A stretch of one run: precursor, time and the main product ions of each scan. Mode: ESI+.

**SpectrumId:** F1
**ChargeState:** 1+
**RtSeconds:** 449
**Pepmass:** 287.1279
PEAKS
223.112,999
147.044,915
241.123,393
287.128,288
269.117,221
149.060,196
208.089,127
173.060,88
197.133,63
195.117,42
225.128,38
197.096,29
251.107,28
161.060,27
155.086,24
81.070,22
213.128,22
207.117,21

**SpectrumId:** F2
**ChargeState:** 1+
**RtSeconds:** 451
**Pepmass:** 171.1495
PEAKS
171.149,999
89.071,702
83.086,120
97.101,43
139.112,28
111.081,25
93.070,23
121.101,19
81.070,18
97.065,18
88.953,18

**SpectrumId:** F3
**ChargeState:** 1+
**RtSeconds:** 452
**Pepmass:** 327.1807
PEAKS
263.164,999
309.171,526
291.159,425
235.096,343
97.065,322
207.101,298
175.112,287
231.139,274
107.086,267
189.091,251
119.086,236
123.081,228
217.086,223
147.081,223
221.116,214
145.043,213
131.086,210
175.076,208

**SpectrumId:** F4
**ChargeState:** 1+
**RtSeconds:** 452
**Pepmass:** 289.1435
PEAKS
105.070,999
289.144,976
225.128,918
203.070,883
93.070,815
243.138,808
119.049,663
197.133,611
151.076,528
271.133,490
215.143,486
149.060,463
107.086,462
159.117,411
175.076,407
207.117,363
81.070,316
155.086,257

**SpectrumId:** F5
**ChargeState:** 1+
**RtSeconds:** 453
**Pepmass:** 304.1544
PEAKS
223.112,999
287.128,774
269.117,766
241.123,468
225.128,444
149.060,235
147.044,217
197.133,171
304.153,65
251.107,51
208.088,50
155.086,42
197.096,37
195.117,34
207.117,31

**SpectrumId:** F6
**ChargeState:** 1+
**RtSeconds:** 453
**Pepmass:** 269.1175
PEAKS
223.112,999
125.096,391
147.044,281
208.089,210
225.128,192
237.113,160
149.060,140
177.091,137
269.114,127
191.107,104
219.103,98
209.118,85
149.097,84
251.107,81
155.086,77
107.086,76
241.123,72
195.118,70

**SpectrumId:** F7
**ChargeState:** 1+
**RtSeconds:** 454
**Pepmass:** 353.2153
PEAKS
353.216,999
307.210,197
133.101,155
275.129,153
215.107,150
107.086,141
229.122,136
317.177,135
145.101,127
201.127,126
187.112,125
233.116,124
161.096,123
173.097,123
95.086,122
109.101,122
173.133,122
257.154,122

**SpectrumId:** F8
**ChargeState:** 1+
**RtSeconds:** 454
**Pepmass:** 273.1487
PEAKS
227.144,999
273.148,593
151.076,579
171.081,566
93.070,516
209.097,486
217.159,466
153.091,432
245.154,396
107.086,368
199.148,305
123.081,281
135.080,232
215.047,227
175.016,223
133.029,217
95.086,217
255.138,201

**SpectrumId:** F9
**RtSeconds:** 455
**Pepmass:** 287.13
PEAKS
223.112,999
147.044,781
241.123,303
175.016,242
99.044,227
269.117,224
149.060,189
208.089,160
287.128,155
197.133,93
173.060,77
231.079,65
195.117,61
225.128,59
197.096,43
251.107,42
207.117,41
81.070,37

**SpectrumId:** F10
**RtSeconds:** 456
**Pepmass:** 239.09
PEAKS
105.034,999
149.060,869
117.055,417
163.076,86
179.107,49
119.086,37
133.101,35
165.091,33
161.096,32
179.143,27
207.100,27
221.154,26
107.086,24
137.096,24
161.133,23
123.081,22
193.122,21
121.101,20

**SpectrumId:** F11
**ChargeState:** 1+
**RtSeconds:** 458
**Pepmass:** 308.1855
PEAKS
291.159,999
273.149,943
245.154,432
153.091,298
227.144,267
308.185,168
151.076,161
217.159,101
93.072,80
255.138,68
199.149,68
171.080,66
107.087,46
201.165,37
173.096,30
135.081,29
229.159,28
123.082,24

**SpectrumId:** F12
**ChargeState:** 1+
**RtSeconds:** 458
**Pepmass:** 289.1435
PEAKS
149.060,999
271.133,859
243.138,612
151.076,521
225.128,508
289.144,489
93.070,393
105.070,350
215.143,260
197.133,251
107.086,167
207.117,122
159.117,119
119.049,115
155.086,109
175.076,106
81.070,106
121.065,104

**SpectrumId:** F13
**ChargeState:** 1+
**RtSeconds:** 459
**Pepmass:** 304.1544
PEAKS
269.117,999
287.128,976
223.112,970
147.044,602
241.122,498
197.133,132
149.060,116
304.154,80
251.107,74
225.128,51
208.089,48
197.096,48
173.060,44
195.117,38
161.060,26
209.117,21
207.117,20

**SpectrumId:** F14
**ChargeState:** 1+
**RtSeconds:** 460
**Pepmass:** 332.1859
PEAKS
332.188,999
251.128,559
265.145,525
233.117,474
205.123,467
251.091,408
237.149,370
95.086,324
297.171,319
241.123,310
219.138,308
105.070,303
283.118,290
149.060,287
191.107,276
81.070,271
314.179,270
187.113,265

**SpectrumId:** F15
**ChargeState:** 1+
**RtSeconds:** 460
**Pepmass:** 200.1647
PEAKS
81.070,999
95.086,944
147.117,621
85.065,560
165.128,447
183.138,245
123.117,170
119.086,146
121.101,145
105.070,142
91.054,103
137.133,101
99.081,94
97.065,89
200.165,88
107.086,72
83.086,70
79.055,63

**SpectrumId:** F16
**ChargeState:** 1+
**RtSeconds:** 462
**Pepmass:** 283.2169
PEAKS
283.217,999
201.139,198
119.061,184
83.086,9
223.113,8

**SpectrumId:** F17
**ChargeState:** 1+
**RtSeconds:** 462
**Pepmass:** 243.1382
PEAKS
119.049,999
93.070,669
243.138,627
197.133,613
215.143,573
225.128,535
105.070,486
155.086,397
187.076,251
123.081,245
207.118,245
107.086,224
121.065,213
151.076,213
81.070,209
95.086,184
157.101,162
169.101,161

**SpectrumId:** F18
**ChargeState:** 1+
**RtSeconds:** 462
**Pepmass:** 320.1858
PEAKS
289.143,999
320.186,671
243.138,298
91.054,253
88.022,213
225.128,195
151.076,173
239.108,165
93.070,135
228.232,115
271.134,97
105.070,90
147.044,84
81.070,80
179.070,80
107.086,71
303.158,70
197.133,69

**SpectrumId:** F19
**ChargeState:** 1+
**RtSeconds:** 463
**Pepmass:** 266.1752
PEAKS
248.165,999
166.086,839
95.086,304
83.086,174
93.070,86
100.112,71
206.117,34
138.091,31
167.071,26

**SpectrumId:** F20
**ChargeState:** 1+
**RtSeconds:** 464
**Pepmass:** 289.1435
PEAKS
225.128,999
243.138,950
289.144,936
93.070,795
151.076,770
105.070,676
197.133,577
215.143,370
207.117,369
271.133,353
137.060,350
107.086,289
119.049,281
121.065,274
179.071,268
81.070,266
123.081,250
149.060,243

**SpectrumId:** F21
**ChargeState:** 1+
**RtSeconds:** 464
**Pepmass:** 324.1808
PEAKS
243.138,999
215.143,347
119.049,145
289.143,130
197.133,93
225.128,52
307.190,51
289.179,44
151.076,43
187.076,39
307.154,38
109.101,35
275.128,34
271.133,26
262.188,25
123.081,25
95.086,23
157.101,23

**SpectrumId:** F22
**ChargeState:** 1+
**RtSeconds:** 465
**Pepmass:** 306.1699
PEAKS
289.143,999
243.138,383
225.127,265
151.075,264
93.070,182
271.133,158
207.117,89
105.070,78
197.132,76
147.044,73
107.085,59
121.065,53
81.070,49
149.060,43
143.086,42
199.148,42
123.080,30
155.085,29

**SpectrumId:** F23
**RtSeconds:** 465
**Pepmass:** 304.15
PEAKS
287.128,999
223.112,723
147.044,560
269.117,431
241.123,310
149.060,154
225.128,80
197.096,70
197.133,69
207.117,63
147.080,54
269.176,35
208.089,34
93.070,34
177.091,34
173.060,32
251.106,31
226.132,28

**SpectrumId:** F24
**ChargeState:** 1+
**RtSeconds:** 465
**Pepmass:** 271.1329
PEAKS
93.070,999
105.070,359
121.065,255
225.128,226
107.086,217
151.076,183
271.134,156
207.118,152
91.054,147
197.133,146
155.086,145
81.070,132
147.044,132
147.081,119
243.138,110
123.081,97
215.143,96
149.060,95

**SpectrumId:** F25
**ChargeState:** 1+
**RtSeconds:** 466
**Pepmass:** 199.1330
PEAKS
121.101,999
107.086,929
149.096,911
167.107,278
181.122,259
109.065,247
105.070,239
93.070,160
139.112,116
131.086,108
79.054,96
81.070,93
111.044,71
143.086,52
125.096,52
95.086,50
157.101,37
97.065,33

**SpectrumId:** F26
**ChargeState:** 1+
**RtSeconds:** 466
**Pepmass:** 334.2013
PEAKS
334.201,999
243.139,254
289.143,243
316.192,119
151.076,87
225.129,73
197.133,62
121.065,62
93.070,60
271.134,59
107.086,48
123.080,47
215.143,43
105.070,39
316.159,34
261.149,32
253.107,32
143.086,31

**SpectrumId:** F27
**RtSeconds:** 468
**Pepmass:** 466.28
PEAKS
448.270,999
466.280,687
102.055,145
234.149,114
84.045,109
124.076,108
142.086,84
222.149,53
125.060,40
128.071,35
81.070,32
431.205,31
85.065,29
129.055,26
133.102,25
192.139,25
119.086,24
371.186,23

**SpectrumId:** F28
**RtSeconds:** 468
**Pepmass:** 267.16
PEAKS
267.160,999
235.133,924
207.138,900
217.123,712
189.128,602
193.123,594
249.148,586
165.091,524
133.101,405
175.112,393
185.111,391
135.080,353
119.086,320
97.065,293
121.101,289
93.070,284
207.101,279
161.133,274

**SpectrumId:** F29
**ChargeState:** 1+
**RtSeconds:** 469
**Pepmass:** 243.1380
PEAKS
93.070,999
105.070,615
225.128,565
243.138,522
197.133,485
107.086,452
179.107,417
151.076,412
155.086,359
207.118,291
123.081,271
151.112,248
91.054,237
81.070,214
133.101,190
95.086,168
215.143,164
121.065,156

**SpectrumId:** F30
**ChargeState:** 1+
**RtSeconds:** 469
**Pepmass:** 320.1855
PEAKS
320.186,999
289.143,733
91.054,317
243.138,309
271.134,275
151.075,197
225.128,192
93.070,147
163.039,125
228.232,125
107.086,92
95.086,88
105.070,82
303.158,82
229.122,74
179.070,68
302.178,67
149.060,65

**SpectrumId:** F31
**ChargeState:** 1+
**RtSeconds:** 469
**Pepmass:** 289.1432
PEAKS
225.128,999
93.070,972
151.075,916
243.138,803
289.143,537
149.060,480
271.133,413
105.070,410
207.117,342
197.133,339
107.086,310
155.086,215
121.065,194
215.143,180
143.086,163
81.070,162
147.044,145
199.148,137

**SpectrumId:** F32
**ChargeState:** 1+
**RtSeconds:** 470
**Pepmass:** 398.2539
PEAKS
398.254,999
104.071,478
86.060,268
380.244,130
277.180,97
362.233,82
209.117,67
295.191,53
349.165,42
363.181,41
221.118,39
331.154,32
381.192,32
133.101,27
147.117,25
303.160,24
179.107,24
317.175,23

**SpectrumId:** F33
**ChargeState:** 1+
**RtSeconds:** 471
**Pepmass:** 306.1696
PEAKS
289.143,999
243.138,623
271.133,534
225.128,512
151.075,372
93.070,196
207.117,143
105.070,133
149.060,127
197.132,123
107.086,79
306.169,69
147.044,68
81.070,68
199.148,67
155.085,59
119.049,52
143.086,52

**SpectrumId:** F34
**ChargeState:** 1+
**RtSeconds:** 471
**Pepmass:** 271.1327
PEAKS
93.070,999
105.070,704
225.128,404
149.060,365
119.049,363
107.086,310
207.117,275
155.086,245
169.098,242
271.132,238
197.132,220
151.075,217
81.070,213
143.086,204
133.101,195
121.065,186
147.044,164
91.054,160

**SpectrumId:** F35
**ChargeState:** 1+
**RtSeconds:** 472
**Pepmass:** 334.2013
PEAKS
243.138,999
316.191,860
334.203,696
289.143,246
121.065,185
215.143,168
197.133,163
317.175,155
105.070,153
93.070,140
261.148,137
95.086,113
123.081,107
193.086,97
107.086,95
147.080,94
175.076,88
253.106,87

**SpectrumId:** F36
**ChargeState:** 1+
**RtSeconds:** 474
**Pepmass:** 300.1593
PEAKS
209.096,999
300.159,522
268.094,238
282.149,179
133.029,149
282.224,110
135.044,80
194.073,80
251.127,62
181.101,47
95.086,46
283.154,46
227.107,44
254.154,42
84.960,41
162.091,39
205.122,35
273.112,34

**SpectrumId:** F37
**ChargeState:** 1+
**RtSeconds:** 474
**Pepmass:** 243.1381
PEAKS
243.138,999
225.128,494
197.133,448
93.070,395
105.070,388
187.076,242
215.143,231
155.086,217
151.076,214
95.086,211
193.123,210
107.086,205
121.065,192
81.070,189
207.117,185
157.101,175
123.081,163
169.101,154

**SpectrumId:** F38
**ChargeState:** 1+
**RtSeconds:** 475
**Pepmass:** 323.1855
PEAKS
323.184,999
227.143,860
245.154,796
273.148,754
145.101,726
185.133,722
231.102,657
255.138,642
287.164,570
305.174,564
169.101,555
199.148,551
171.117,530
159.117,526
157.101,525
291.159,473
133.101,446
143.086,444

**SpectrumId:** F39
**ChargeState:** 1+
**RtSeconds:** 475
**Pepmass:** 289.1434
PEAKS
93.070,999
243.138,807
225.128,670
151.076,620
105.070,556
121.065,460
289.143,433
271.133,343
197.133,326
149.060,301
95.086,249
215.143,240
207.117,236
107.086,203
81.070,185
133.065,179
123.081,173
143.086,169

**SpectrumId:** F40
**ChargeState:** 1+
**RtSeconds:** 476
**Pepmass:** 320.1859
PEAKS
320.188,999
289.143,429
129.018,327
303.160,312
185.082,209
151.076,181
93.070,167
225.129,160
243.139,150
105.070,139
95.086,139
271.133,136
285.150,119
91.055,112
257.155,109
288.161,108
111.081,107
143.087,106

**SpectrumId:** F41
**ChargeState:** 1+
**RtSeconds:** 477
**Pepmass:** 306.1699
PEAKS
289.143,999
225.128,679
271.133,488
93.070,324
147.044,275
243.138,265
151.075,262
105.070,213
207.117,195
143.086,152
197.133,129
81.070,118
199.148,92
121.065,91
149.060,83
107.086,79
157.101,77
95.086,60

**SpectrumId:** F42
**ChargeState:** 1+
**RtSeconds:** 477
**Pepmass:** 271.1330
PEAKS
93.070,999
105.070,633
147.044,495
225.128,442
207.117,317
81.070,311
143.086,309
107.086,240
91.054,212
121.065,190
155.086,184
197.133,169
151.076,163
157.101,151
147.081,143
133.101,142
95.086,141
210.104,129

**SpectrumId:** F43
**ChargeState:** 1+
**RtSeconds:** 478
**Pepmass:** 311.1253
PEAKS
311.124,999
233.154,66
237.148,48
233.117,44
205.123,42
119.086,38
173.097,38
191.107,38
145.102,36
121.101,34
201.091,34
133.101,34
261.148,33
159.081,32
177.092,31
93.070,30
219.102,30
173.133,30

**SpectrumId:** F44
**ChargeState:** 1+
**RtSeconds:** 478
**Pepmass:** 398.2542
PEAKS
398.255,999
380.244,639
104.071,446
352.249,216
86.060,204
277.180,97
362.233,66
295.191,66
349.166,65
363.181,65
89.060,63
193.123,57
303.159,57
381.193,56
335.186,52
221.117,49
133.102,48
331.154,44

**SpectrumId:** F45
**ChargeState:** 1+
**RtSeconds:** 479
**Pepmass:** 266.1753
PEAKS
248.165,999
166.086,720
95.086,278
100.112,182
83.086,156
93.070,118
167.070,85
115.112,51
117.091,41
139.076,38
249.206,37
138.091,29
234.149,21

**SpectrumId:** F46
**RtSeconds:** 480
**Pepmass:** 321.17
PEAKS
321.169,999
303.159,522
243.138,395
135.080,377
289.144,337
275.165,305
145.102,271
261.149,260
303.196,258
105.070,257
107.086,243
197.133,240
173.096,235
157.101,234
95.086,233
215.143,233
271.133,232
285.149,230

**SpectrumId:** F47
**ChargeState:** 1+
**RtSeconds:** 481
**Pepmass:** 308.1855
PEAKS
291.159,999
245.154,437
153.091,426
273.149,270
151.076,253
227.143,184
93.070,70
101.060,61
107.086,52
308.186,46
123.081,45
177.091,38
199.149,35
217.159,32
171.081,22
95.086,21

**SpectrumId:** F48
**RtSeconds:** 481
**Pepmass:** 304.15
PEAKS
287.128,999
223.112,780
207.117,640
225.128,474
147.044,346
269.117,243
241.123,202
149.060,193
197.133,50
208.088,38
237.149,37
133.065,34
195.101,34
97.065,33
93.070,31
255.123,29
192.093,28
177.091,27

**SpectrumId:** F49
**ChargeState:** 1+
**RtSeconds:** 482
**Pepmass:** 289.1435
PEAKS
149.060,999
225.128,960
93.070,846
151.076,769
243.138,745
105.070,608
271.133,581
289.144,518
197.133,466
215.143,395
107.086,310
207.117,307
143.086,303
81.070,241
157.101,238
155.086,237
119.049,209
199.148,205

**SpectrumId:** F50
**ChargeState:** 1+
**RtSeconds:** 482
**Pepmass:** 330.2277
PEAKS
203.107,999
281.138,935
163.039,875
263.128,819
267.196,799
221.118,781
235.132,765
249.111,671
225.128,561
295.190,553
93.070,537
231.101,521
295.153,519
149.060,496
289.142,477
133.101,468
165.128,418
105.070,411

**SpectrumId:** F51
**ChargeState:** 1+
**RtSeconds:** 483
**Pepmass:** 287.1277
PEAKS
223.112,999
147.044,586
241.122,186
149.060,177
287.128,159
208.088,91
269.117,80
173.060,37
195.117,35
207.117,32

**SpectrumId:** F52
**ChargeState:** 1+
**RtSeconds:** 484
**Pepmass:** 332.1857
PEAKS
332.187,999
287.128,284
223.113,252
265.144,161
291.160,109
219.138,97
147.044,94
205.123,93
241.124,91
153.091,90
237.149,82
245.154,77
273.149,74
233.118,69
251.128,68
247.133,67
269.117,66
149.060,66

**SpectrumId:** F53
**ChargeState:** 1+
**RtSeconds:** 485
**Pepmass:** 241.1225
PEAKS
223.112,999
147.044,534
149.060,439
208.089,349
163.112,229
191.107,221
121.101,211
209.118,201
83.049,157
139.075,156
195.117,154
149.096,152
107.086,148
145.101,145
241.123,143
123.081,128
109.065,120
223.133,116

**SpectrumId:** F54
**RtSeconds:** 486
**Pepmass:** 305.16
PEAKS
224.115,999
288.131,657
242.126,272
270.121,266
148.048,199
147.044,195
223.112,106
129.018,102
150.063,95
149.060,91
208.120,73
273.149,56
245.154,49
226.131,47
185.081,45
287.164,43
287.128,41
209.092,39

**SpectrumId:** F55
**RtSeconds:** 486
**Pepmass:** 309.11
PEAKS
292.162,999
246.157,668
274.152,497
309.109,477
153.091,325
154.094,315
151.075,177
152.079,173
228.147,141
245.154,83
93.070,60
107.086,45
291.159,43
108.089,36
94.073,34
218.162,33
273.149,33
123.081,33

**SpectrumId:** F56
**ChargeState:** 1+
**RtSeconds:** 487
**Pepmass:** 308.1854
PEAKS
291.159,999
245.154,720
153.091,611
273.148,600
151.075,330
227.143,148
93.070,83
308.184,74
107.086,72
123.080,57
177.091,42
217.159,41
199.148,34
171.080,32
125.096,22
95.086,21

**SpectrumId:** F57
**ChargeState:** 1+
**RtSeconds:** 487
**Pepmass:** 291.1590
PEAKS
245.154,999
153.091,901
151.076,695
291.159,685
273.149,377
227.143,267
93.070,230
107.086,206
217.159,202
199.148,194
123.081,192
177.091,109
171.081,93
105.070,84
143.086,82
95.086,78
157.101,54
135.081,53

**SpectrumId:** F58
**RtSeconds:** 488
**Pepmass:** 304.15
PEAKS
223.112,999
287.128,611
147.044,385
241.123,314
269.117,249
149.060,160
207.117,87
225.128,69
208.089,48
173.060,26
195.117,22
195.102,21
197.132,20

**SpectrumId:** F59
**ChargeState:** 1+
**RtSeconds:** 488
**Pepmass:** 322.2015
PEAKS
322.205,999
305.174,811
291.159,792
117.055,520
245.154,468
287.165,438
273.149,368
153.091,311
259.169,289
304.199,166
227.144,165
129.018,154
241.160,151
93.070,125
151.076,122
167.995,112
177.092,107
185.081,106

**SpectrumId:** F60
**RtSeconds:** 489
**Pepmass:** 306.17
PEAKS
289.143,999
271.133,976
151.076,578
225.128,545
243.138,539
93.070,495
105.070,255
197.133,225
217.090,195
137.060,191
149.060,175
95.086,160
121.065,156
207.117,136
81.070,132
147.044,131
107.086,109
306.174,104

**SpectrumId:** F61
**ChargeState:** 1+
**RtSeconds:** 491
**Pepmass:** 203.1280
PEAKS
83.086,999
111.081,783
189.112,744
139.075,431
157.086,401
143.107,183
171.102,60
93.070,57
129.091,51
139.052,51
121.065,46
125.096,46
95.086,39
97.065,29
79.054,22

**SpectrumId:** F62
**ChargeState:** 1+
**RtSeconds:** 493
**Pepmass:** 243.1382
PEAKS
193.123,999
243.137,818
165.128,610
197.133,608
119.049,583
147.117,560
225.127,504
105.070,443
93.070,349
215.143,339
155.086,336
95.086,285
175.112,266
107.086,245
133.101,235
123.081,229
81.070,218
169.101,217

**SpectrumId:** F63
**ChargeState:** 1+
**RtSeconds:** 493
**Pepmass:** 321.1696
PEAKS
321.170,999
243.139,409
261.149,327
303.160,301
289.145,289
229.123,266
81.070,260
303.196,242
215.143,239
145.101,229
201.127,223
285.185,221
275.166,214
119.086,207
107.086,204
157.102,201
105.070,197
133.101,194

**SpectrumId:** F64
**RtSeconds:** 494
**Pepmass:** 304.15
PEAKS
223.112,999
147.044,554
287.127,541
241.122,395
149.060,394
269.117,257
207.117,64
208.088,48
304.154,36
225.127,35
173.060,33
81.070,25
197.132,23
251.106,23
195.117,20

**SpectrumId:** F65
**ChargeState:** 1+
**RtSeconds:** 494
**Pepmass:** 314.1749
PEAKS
147.044,999
314.175,206
223.112,191
287.128,153
149.060,129
241.122,113
173.060,82
269.117,62
296.236,56

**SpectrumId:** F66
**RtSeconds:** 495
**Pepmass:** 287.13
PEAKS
223.112,999
147.044,816
149.060,507
241.123,203
226.217,194
287.128,160
208.089,109
269.117,81
173.060,54
207.117,51
195.117,34
81.070,32
270.243,27
197.133,22
225.128,21
251.107,20

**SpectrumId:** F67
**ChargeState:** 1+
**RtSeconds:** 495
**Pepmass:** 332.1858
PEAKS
167.107,999
332.186,908
265.144,653
185.117,480
233.118,340
101.060,286
205.123,284
187.112,255
296.165,238
251.128,196
283.154,190
314.177,185
107.086,172
268.170,166
237.149,162
297.171,148
219.138,142
287.128,140

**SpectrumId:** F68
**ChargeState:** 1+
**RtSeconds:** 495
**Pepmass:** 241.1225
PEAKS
223.112,999
149.060,678
147.044,675
167.071,376
208.088,339
209.117,209
191.107,197
163.112,196
181.123,158
241.123,154
121.101,153
195.117,131
93.070,111
107.086,103
95.086,96
173.060,95
135.117,93
181.086,92

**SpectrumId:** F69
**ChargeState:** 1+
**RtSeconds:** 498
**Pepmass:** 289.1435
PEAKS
93.070,999
243.138,624
151.076,528
149.060,518
225.128,513
105.070,473
197.133,377
121.065,288
271.133,264
95.086,230
157.101,220
289.143,212
207.117,190
147.044,186
169.050,169
119.049,157
107.086,155
123.080,149

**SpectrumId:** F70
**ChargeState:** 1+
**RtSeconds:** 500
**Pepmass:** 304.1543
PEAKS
147.044,999
287.127,743
223.112,481
241.122,449
269.117,197
149.060,102
173.060,45

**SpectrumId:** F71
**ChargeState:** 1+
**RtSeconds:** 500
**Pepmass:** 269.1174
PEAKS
147.044,999
223.112,221
149.060,117
208.089,85
173.060,68
241.122,25
91.054,24

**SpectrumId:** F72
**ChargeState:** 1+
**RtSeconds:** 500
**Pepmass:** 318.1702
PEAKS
287.128,999
318.169,922
147.044,727
241.123,460
223.112,359
153.091,167
237.148,159
269.116,147
151.076,144
191.107,83
149.060,82
93.070,78
291.158,77
123.080,73
219.138,72
91.054,68
177.092,57
251.128,55

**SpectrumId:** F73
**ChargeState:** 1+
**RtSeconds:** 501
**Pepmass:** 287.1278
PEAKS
147.044,999
223.112,353
241.122,206
287.128,155
149.060,94
269.117,52
173.060,50
208.088,28

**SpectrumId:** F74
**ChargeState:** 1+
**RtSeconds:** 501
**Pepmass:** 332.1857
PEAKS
332.186,999
287.128,194
147.044,182
265.143,101
241.123,92
223.112,91
233.118,80
314.177,73
205.122,72
283.153,67
251.126,53
93.070,48
153.091,48
250.180,43
95.086,41
187.112,40
237.149,39
291.157,39

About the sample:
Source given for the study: environmental samples
Mass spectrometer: Q Exactive
Study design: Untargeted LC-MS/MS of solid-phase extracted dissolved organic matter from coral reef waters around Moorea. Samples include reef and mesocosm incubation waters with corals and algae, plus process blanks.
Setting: coral reef, Moorea
Material: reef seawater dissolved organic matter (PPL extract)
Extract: solid-phase extraction (PPL)
Project: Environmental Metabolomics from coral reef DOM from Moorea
